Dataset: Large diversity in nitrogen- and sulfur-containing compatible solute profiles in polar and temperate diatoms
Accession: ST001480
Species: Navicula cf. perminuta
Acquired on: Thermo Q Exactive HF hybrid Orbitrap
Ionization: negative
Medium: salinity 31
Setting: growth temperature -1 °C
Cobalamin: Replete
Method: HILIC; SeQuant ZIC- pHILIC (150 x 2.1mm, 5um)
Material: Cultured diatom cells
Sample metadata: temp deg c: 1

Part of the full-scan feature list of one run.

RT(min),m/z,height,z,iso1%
0.21,293.176,9.3e4,-,-
0.23,184.007,6.5e5,-,-
0.23,227.503,2.0e5,-,-
0.24,136.051,3.9e5,-,-
0.24,61.027,2.5e5,-,-
0.24,124.051,2.3e5,-,-
0.24,239.140,1.4e5,-,-
0.26,145.051,4.3e5,-,-
0.26,171.067,1.9e5,-,-
0.27,110.035,3.7e5,-,-
0.27,74.023,2.5e5,-,-
0.27,311.169,1.9e5,-,-
0.29,60.982,6.3e5,-,-
0.31,227.497,2.2e5,-,-
0.32,60.978,2.5e5,-,-
0.34,61.115,5.2e5,-,-
0.35,60.869,5.3e5,-,-
0.37,61.027,2.6e5,-,-
0.40,146.024,1.2e5,-,-
0.42,60.947,4.2e5,-,-
0.43,91.021,2.0e5,-,-
0.43,164.035,1.7e5,-,-
0.45,194.905,6.8e5,-,-
0.45,60.957,3.1e5,-,-
0.47,61.036,3.2e5,-,-
0.47,92.049,2.7e5,-,-
0.48,227.490,1.8e5,-,-
0.53,101.060,2.1e5,-,-
0.53,61.008,1.4e5,-,-
0.55,61.027,2.9e5,-,-
0.55,339.904,2.1e5,-,-
0.55,87.019,1.1e5,-,-
0.56,61.017,6.2e5,-,-
0.56,60.978,2.8e5,-,-
0.58,283.637,1.4e5,-,-
0.59,74.023,2.0e5,-,-
0.59,124.051,1.8e5,-,-
0.61,167.057,1.2e5,-,-
0.62,227.486,1.8e5,-,-
0.62,100.003,1.1e5,-,-
0.64,132.056,5.6e5,-,-
0.64,61.010,1.5e5,-,-
0.64,283.630,1.3e5,-,-
0.65,145.051,4.8e5,-,-
0.65,60.973,1.4e5,-,-
0.65,162.066,1.4e5,-,-
0.67,61.115,4.6e5,-,-
0.70,82.029,4.9e5,-,-
0.70,123.055,3.8e5,-,-
0.70,213.074,3.8e5,-,-
0.70,111.055,3.1e5,-,-
0.70,114.019,2.6e5,-,-
0.72,88.039,1.4e5,-,-
0.72,138.909,1.3e5,-,-
0.73,80.011,1.4e5,-,-
0.73,195.905,1.3e5,-,-
0.73,168.050,1.0e5,-,-
0.75,215.074,3.8e5,-,-
0.75,61.027,2.4e5,-,-
0.75,60.978,2.4e5,-,-
0.77,60.869,4.9e5,-,-
0.77,61.115,4.8e5,-,-
0.78,95.024,1.8e5,-,-
0.78,169.098,1.2e5,-,-
0.80,109.941,1.5e5,-,-
0.81,92.024,6.7e5,-,-
0.81,81.045,4.2e5,-,-
0.81,130.040,4.1e5,-,-
0.81,110.035,3.1e5,-,-
0.81,108.056,1.7e5,-,-
0.83,61.027,2.7e5,-,-
0.83,227.481,2.1e5,-,-
0.85,87.008,1.6e5,-,-
0.86,214.081,3.1e5,-,-
0.91,284.268,3.4e5,-,-
0.91,138.909,1.2e5,-,-
0.93,60.957,2.8e5,-,-
0.93,227.201,1.5e5,-,-
0.93,201.906,1.3e5,-,-
0.94,206.163,9.5e4,-,-
0.96,61.002,5.5e5,-,-
0.97,227.476,1.9e5,-,-
1.00,325.185,1.5e5,-,-
1.00,100.984,1.5e5,-,-
1.00,239.140,9.4e4,-,-
1.04,65.013,7.2e5,-,-
1.04,68.013,4.9e5,-,-
1.04,136.051,4.4e5,-,-
1.04,105.045,3.9e5,-,-
1.04,171.067,2.9e5,-,-
1.04,95.024,2.6e5,-,-
1.04,124.051,2.4e5,-,-
1.04,108.056,2.1e5,-,-
1.04,96.056,2.1e5,-,-
1.04,122.035,1.7e5,-,-
1.04,84.008,1.4e5,-,-
1.05,60.967,5.6e5,-,-
1.05,145.051,5.4e5,-,-
1.05,130.040,4.1e5,-,-
1.05,131.035,3.6e5,-,-
